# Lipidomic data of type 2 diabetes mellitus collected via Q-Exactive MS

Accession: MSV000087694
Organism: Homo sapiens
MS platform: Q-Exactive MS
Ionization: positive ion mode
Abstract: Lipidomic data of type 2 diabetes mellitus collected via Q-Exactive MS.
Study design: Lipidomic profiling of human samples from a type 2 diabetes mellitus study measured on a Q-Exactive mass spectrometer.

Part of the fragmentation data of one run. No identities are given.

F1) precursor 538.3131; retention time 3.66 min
> 50 % at m/z 102.0553.
10–50 % at m/z 339.2888 198.1123.
≤ 10 % at m/z 152.1068 96.0448 58.0659 89.0603 283.1625 69.0704 497.0916 521.3027 83.0862 133.0859 95.0859 97.1014 67.0548 282.1712 340.2928 71.0861.

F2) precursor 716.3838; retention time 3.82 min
> 50 % at m/z 184.0730.
10–50 % at m/z 522.3553 86.0969.
≤ 10 % at m/z 124.9998 60.0816 523.3583 104.1070 185.0764 504.3424 92.0222.

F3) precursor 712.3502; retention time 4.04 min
> 50 % at m/z 104.1074 518.3211.
10–50 % at m/z 459.2461 146.9815 86.0972.
≤ 10 % at m/z 87.9126 571.1274 647.0352 120.9763 404.6922.

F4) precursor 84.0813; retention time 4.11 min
> 50 % at m/z 53.0031 55.0550 84.0812.
10–50 % at m/z 67.9899.
≤ 10 % at m/z 53.9981 78.0323 55.0185 59.0500 54.0107 51.9950.

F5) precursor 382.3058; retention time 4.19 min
> 50 % at m/z 146.0922 382.3058 104.0709.
≤ 10 % at m/z 128.0816 119.0858 101.0712 95.0858 114.0662 147.0952 83.0859 81.0701 109.1014 69.0705 129.0656.

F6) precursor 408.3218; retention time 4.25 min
> 50 % at m/z 110.0715 408.3205 170.0921.
≤ 10 % at m/z 153.0651 121.0400 89.0601 111.0552 73.0289 363.3101 95.0605 133.0856 111.0748 93.0451 109.1008 92.0228 195.1231 85.1018 81.0704 171.0949 95.0860.

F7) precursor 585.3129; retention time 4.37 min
> 50 % at m/z 195.0360 116.9681.
10–50 % at m/z 219.1740 220.1773 89.0602.
≤ 10 % at m/z 92.0230 57.0706 341.3052 221.1806 71.0861 134.9784 104.1073 73.0290 85.1015 196.0399 133.0857 152.9890 92.0176 301.2723 203.1430 163.1112 59.0612 380.3738 59.0498.

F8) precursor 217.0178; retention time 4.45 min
> 50 % at m/z 217.0174.
10–50 % at m/z 92.0226.
≤ 10 % at m/z 135.0803 69.0705 161.0963 86.0969 147.1164 116.9685 161.1818 137.9308 129.9785 75.0460.

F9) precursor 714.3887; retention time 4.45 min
> 50 % at m/z 669.3305 181.0257 369.1819 83.0487.
10–50 % at m/z 313.1195 613.2689 714.3887 557.2054 189.0309 227.0462 670.3329.
≤ 10 % at m/z 147.1165 283.1091 57.0699 245.0934 175.0149 370.1863 241.0616 257.0574 614.2739 239.0449 184.0719 314.1217 501.1443 55.0543 129.0689 558.2090 191.1420 297.1241 339.1693 383.1961 104.1062 57.0730 92.0193 91.0537 89.0595.

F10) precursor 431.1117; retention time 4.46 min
> 50 % at m/z 116.9681 195.0360 237.0828.
≤ 10 % at m/z 134.9788 81.0705 152.9890 109.1011 95.0857 395.6764 93.0697 101.0242 313.1772 57.0344 50.0549.

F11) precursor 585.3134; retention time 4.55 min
> 50 % at m/z 195.0360 116.9681.
10–50 % at m/z 102.0553.
≤ 10 % at m/z 341.3042 465.2326 73.0290 89.0601 71.0860 134.9788 196.0393 104.1071 59.0610 57.0706 85.1015 466.2350 58.0657 566.8881 124.9368 133.0856.

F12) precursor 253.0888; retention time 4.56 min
> 50 % at m/z 59.0611 116.9681.
10–50 % at m/z 195.0359 108.9268 168.9839.
≤ 10 % at m/z 132.9626 126.9370 193.0029 150.9556 95.0860 211.0313 109.1014 81.0703 134.9786 57.0707 71.0860 212.2385 235.2060 97.1022 67.0546 83.0863 193.0199 115.9905.

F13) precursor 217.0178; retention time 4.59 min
> 50 % at m/z 217.0175.
10–50 % at m/z 92.0197.
≤ 10 % at m/z 130.0322 92.0247 80.9486 106.9999 52.9259.

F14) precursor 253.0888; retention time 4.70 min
> 50 % at m/z 59.0612 116.9681.
10–50 % at m/z 195.0359 108.9268 168.9838 132.9630.
≤ 10 % at m/z 126.9370 193.0024 109.1015 95.0857 81.0703 150.9554 92.0234 57.0707 90.9160 85.0652 97.1013 219.8563.

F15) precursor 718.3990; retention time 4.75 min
> 50 % at m/z 184.0730.
10–50 % at m/z 524.3704 86.0969.
≤ 10 % at m/z 124.9997 525.3730 60.0815 185.0763 104.1073 506.3596.

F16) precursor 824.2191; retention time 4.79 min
> 50 % at m/z 630.1909.
10–50 % at m/z 184.0732 557.1598 571.1780 631.1973 498.1480.
≤ 10 % at m/z 413.2649 86.0969 824.2147 70.0217 630.0857 528.8105 281.7366 146.9818 690.8759 208.2279 178.0110 81.9251 102.0822.

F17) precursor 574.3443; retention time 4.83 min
> 50 % at m/z 195.0359 116.9681.
10–50 % at m/z 146.0923.
≤ 10 % at m/z 104.0709 146.9817 134.9788 196.0390 86.0968 184.0723 93.0702 514.2996 152.9888 119.0858 92.0223 95.0860 59.0609 161.1326 172.0712 107.0859.

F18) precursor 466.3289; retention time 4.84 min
> 50 % at m/z 168.0764.
10–50 % at m/z 466.3252 228.0975.
≤ 10 % at m/z 235.1683 161.1318 175.1477 89.0598 95.0856 81.0703 69.0705 57.0706 73.0288 105.0701 85.1015 67.0547 91.0544 169.0605 136.0503 86.0967 133.0854 133.1008 411.3258 434.2988 93.0698 169.0796 109.1018 421.3526 83.0859 71.0862 203.1421 59.0609 447.3429 119.0859 58.0656 79.0545 107.0854.

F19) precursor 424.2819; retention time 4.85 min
> 50 % at m/z 118.0499 374.2451 424.2799 86.0242 392.2558.
10–50 % at m/z 100.0396 74.0606 263.2363 136.0159 102.0551 88.0397 76.0399 338.2678 81.0705 95.0859 406.2704 67.0549 69.0705 109.1014 83.0860 93.0703 97.1015 119.0859 320.2583 121.1013 71.0861 360.2298 130.0498 245.2257 79.0548 57.0707.
≤ 10 % at m/z 105.0704 132.0656 375.2477 91.0547 107.0857.

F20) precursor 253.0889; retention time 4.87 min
> 50 % at m/z 59.0612.
10–50 % at m/z 116.9681 195.0359 108.9268 168.9837.
≤ 10 % at m/z 132.9633 126.9371 81.0703 95.0860 150.9557 211.0313 109.1012 137.1327 193.0034 69.0706 123.1175 83.0859 90.9164 119.0855 67.0551 98.9850 178.9405.

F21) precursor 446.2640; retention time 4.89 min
> 50 % at m/z 446.2638.
10–50 % at m/z 410.2873 170.0420.
≤ 10 % at m/z 378.2615 411.2886 149.0229 392.2757 109.1014 362.2652 92.0237 83.0858 338.2691 95.0862 71.0861 69.0704.

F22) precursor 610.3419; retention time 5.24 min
> 50 % at m/z 217.0176 416.3133.
≤ 10 % at m/z 89.0600 195.0365 417.3183 116.9677 310.1238 67.0550 204.0262 184.2260 104.1072 59.0610.

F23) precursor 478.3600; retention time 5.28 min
> 50 % at m/z 195.0359 116.9681.
10–50 % at m/z 284.3307.
≤ 10 % at m/z 196.0396 59.0611 88.0762 92.0210 71.0861 134.9788 119.0856 152.9895 237.1627 95.0859 195.0094 285.3333 57.0706 89.0602.

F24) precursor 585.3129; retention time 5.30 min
> 50 % at m/z 195.0359 116.9681 299.1384.
≤ 10 % at m/z 540.3803 300.1422 541.3866 73.0289 271.1422 89.0601 59.0500.

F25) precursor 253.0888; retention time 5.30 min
> 50 % at m/z 59.0612.
10–50 % at m/z 116.9681 195.0358 108.9267 168.9837 132.9631.
≤ 10 % at m/z 126.9371 92.0206 150.9554 211.0309 81.0706 95.0855 193.0030 225.2226 150.9734 196.0404 211.7889 90.9162 117.9708 159.1150 71.9449 164.9425 117.8883.

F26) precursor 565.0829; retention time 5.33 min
> 50 % at m/z 195.0359 371.0537 116.9681.
≤ 10 % at m/z 329.0068 268.9493 89.0602 310.9962 372.0601 133.0857 196.0391 118.9836 353.0421 184.8554 134.9784 192.8979 159.0144 547.3270 152.9888 198.0887.

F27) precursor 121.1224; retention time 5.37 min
> 50 % at m/z 60.0451 60.0532 53.0029 93.0449.
10–50 % at m/z 59.0499 92.0201 61.0291 65.0390 93.0704 79.0550.

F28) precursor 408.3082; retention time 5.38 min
> 50 % at m/z 250.1772 81.0190 221.1745.
10–50 % at m/z 94.0267 266.1721 164.1042 178.1198 206.1514.
≤ 10 % at m/z 362.3033 150.0885 406.2929 108.0420 136.0729 222.1790 251.1802 192.1351 220.1665 248.1611 122.0577 102.0554 170.0921 340.2845 95.0344 137.0811 89.0602 123.0653 249.1669 391.3411 221.1969 71.0861 179.1277 267.1762 165.1113 57.0707 151.0963.

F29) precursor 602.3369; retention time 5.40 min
> 50 % at m/z 217.0177 250.1772 221.1745 81.0190.
10–50 % at m/z 266.1717 94.0268 326.1629 408.3081 146.0922 362.3005 222.1811 406.2911 178.1202.
≤ 10 % at m/z 292.2021 164.1044 104.0709 206.1504 220.1668 195.0354 108.0420 150.0887 136.0731 251.1818 250.2025 92.0229 192.1362 267.1774 236.1610 137.0812 122.0578 172.0703 95.0856 208.1449 248.1622 107.0852 116.9680.

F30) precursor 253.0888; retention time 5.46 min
> 50 % at m/z 59.0611 116.9681.
10–50 % at m/z 195.0358 108.9267 168.9838 132.9630.
≤ 10 % at m/z 126.9372 92.0237 193.0020 150.9557 95.0858 211.0293 90.9161 109.1019 87.0449 81.0698 83.0496 98.9844.

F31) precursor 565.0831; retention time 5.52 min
> 50 % at m/z 195.0359 371.0538 116.9681.
≤ 10 % at m/z 329.0065 89.0602 268.9497 310.9969 133.0857 372.0582 547.3315 159.0148 184.8558 353.0435 118.9835 240.2681 134.9783 192.8974 295.0013 196.0394 184.0729 152.9888 59.0610 161.0302 177.1121.

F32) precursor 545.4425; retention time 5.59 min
> 50 % at m/z 528.4154 292.2018.
10–50 % at m/z 104.1073 529.4196 195.0363 487.2783 209.1280 509.3542 116.9678.
≤ 10 % at m/z 218.1288 208.1442 57.0707 217.0167 293.2039 100.1123 146.9814 177.0913 106.0987 222.2528 109.1010 185.1538 221.7568 130.1351 125.0714 86.0968 114.0100.

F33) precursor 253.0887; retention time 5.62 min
> 50 % at m/z 59.0611 116.9681.
10–50 % at m/z 195.0358 108.9268 168.9837.
≤ 10 % at m/z 132.9625 126.9373 92.0235 211.0313 193.0024 95.0856 98.9848 90.9164 81.0704 150.9546 196.0394.

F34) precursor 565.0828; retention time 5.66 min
> 50 % at m/z 195.0359 371.0538 116.9681.
10–50 % at m/z 89.0602.
≤ 10 % at m/z 133.0856 329.0071 59.0612 268.9492 310.9956 547.3309 118.9839 92.0205 159.0148 372.0573 353.0418 196.0386 184.8551 104.1074 177.1116 184.0734 87.0444 284.9394.

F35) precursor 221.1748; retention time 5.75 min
> 50 % at m/z 81.0191 94.0266.
10–50 % at m/z 118.9836 98.9758 178.1210 92.0217 90.9770 116.9861 108.0422 119.0492.
≤ 10 % at m/z 135.0432 164.1050 161.0305 58.0657 179.0415 119.0853 161.1329 158.0131 208.8646 110.9204 81.0709 95.0343 59.0609 50.9410.

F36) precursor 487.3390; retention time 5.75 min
> 50 % at m/z 245.1508 487.3342 263.1612.
10–50 % at m/z 265.1764 59.0611 247.1662 445.2680 176.9918 321.2401.
≤ 10 % at m/z 92.0204 246.1541 69.0705 237.1454 81.0705 95.0859 163.1479 93.0701 443.3119 426.2946 107.0860 342.9168 269.0036 264.1642 445.0198 209.1148 100.1125 250.9923 301.2115 191.1031 67.0549 427.2510 109.1015 57.0707 135.1169 467.7051 420.4598.

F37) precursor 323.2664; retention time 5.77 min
> 50 % at m/z 83.0221.
10–50 % at m/z 323.2668 282.2791 240.2680 263.2337 62.9826.
≤ 10 % at m/z 69.0705 283.2753 83.0859 70.0657 95.0859 55.0549 92.0226 109.1013 57.0706 120.0968 71.0857 67.0547 116.0707 147.9248 252.7941 81.0703 303.7019.

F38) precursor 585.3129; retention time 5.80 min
> 50 % at m/z 195.0359 116.9681.
10–50 % at m/z 299.1383 217.0179.
≤ 10 % at m/z 390.2973 134.9787 59.0610 196.0388 73.0291 152.9887 92.0223.

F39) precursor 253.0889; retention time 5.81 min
> 50 % at m/z 59.0611 116.9681 195.0357.
10–50 % at m/z 108.9267 168.9837.
≤ 10 % at m/z 132.9631 126.9371 92.0219 150.9552 134.9785 150.9736 211.0303 67.0549 81.0705 109.1012 98.9843 95.0860.

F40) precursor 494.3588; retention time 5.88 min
> 50 % at m/z 168.0764.
10–50 % at m/z 214.0818 494.3571.
≤ 10 % at m/z 195.0359 169.0802 83.0608 89.0602 116.9679 71.0861 70.0656 449.3835 141.0655 81.0704 73.0290 83.0860 57.0704 54.9290 95.0856 136.0510 85.1017.
